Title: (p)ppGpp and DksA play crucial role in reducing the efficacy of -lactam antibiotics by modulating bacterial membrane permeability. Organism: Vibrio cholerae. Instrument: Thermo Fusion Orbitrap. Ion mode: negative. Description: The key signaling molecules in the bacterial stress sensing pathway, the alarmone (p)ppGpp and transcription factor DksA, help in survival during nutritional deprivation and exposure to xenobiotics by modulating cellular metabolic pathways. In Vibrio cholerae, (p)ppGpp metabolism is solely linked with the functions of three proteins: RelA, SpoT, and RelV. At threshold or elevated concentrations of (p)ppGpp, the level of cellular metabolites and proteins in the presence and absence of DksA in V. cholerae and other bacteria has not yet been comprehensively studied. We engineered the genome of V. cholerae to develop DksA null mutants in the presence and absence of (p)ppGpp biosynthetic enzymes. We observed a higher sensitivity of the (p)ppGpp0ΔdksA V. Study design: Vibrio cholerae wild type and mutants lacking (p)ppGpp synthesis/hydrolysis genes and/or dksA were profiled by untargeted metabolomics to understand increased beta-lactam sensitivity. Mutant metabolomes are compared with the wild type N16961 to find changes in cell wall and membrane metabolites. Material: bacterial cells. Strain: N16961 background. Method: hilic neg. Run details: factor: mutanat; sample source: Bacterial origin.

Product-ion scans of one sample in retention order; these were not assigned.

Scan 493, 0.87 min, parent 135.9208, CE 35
large: 61.988 99.925 107.050 116.146

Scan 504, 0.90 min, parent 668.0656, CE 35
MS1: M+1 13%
large: 325.184 326.187 339.199 340.203 668.063
small: 51.021 65.926 122.081 146.061 184.040 185.043 262.711 311.165 327.180 331.212 341.196 342.198 370.913 528.662

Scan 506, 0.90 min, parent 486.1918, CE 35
large: 62.964 78.959 280.123 339.200 406.234 421.310 422.314 469.250 470.255
small: 429.216 471.263

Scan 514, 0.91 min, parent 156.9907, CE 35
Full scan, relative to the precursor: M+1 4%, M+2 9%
large: 59.014

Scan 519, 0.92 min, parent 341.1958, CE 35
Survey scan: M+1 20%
large: 185.008 341.197
small: 96.959 119.050 172.000 183.012 184.015 185.017 186.015 186.025 199.023 265.147

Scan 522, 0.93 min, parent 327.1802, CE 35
large: 185.008 327.181
small: 119.050 172.000 183.012 184.015 185.016 186.016 186.024 199.023 265.148

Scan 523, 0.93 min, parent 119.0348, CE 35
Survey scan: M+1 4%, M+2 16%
large: 59.014

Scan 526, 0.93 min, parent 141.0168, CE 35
large: 59.014

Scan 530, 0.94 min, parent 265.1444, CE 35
large: 96.960 265.148

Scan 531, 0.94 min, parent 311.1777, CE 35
large: 183.012
small: 170.004 184.020 197.027

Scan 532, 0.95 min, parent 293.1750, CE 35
large: 96.960 293.179

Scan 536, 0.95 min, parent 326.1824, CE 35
large: 183.012 326.187
small: 79.957 170.004 184.015 185.008 185.023 197.027 198.031
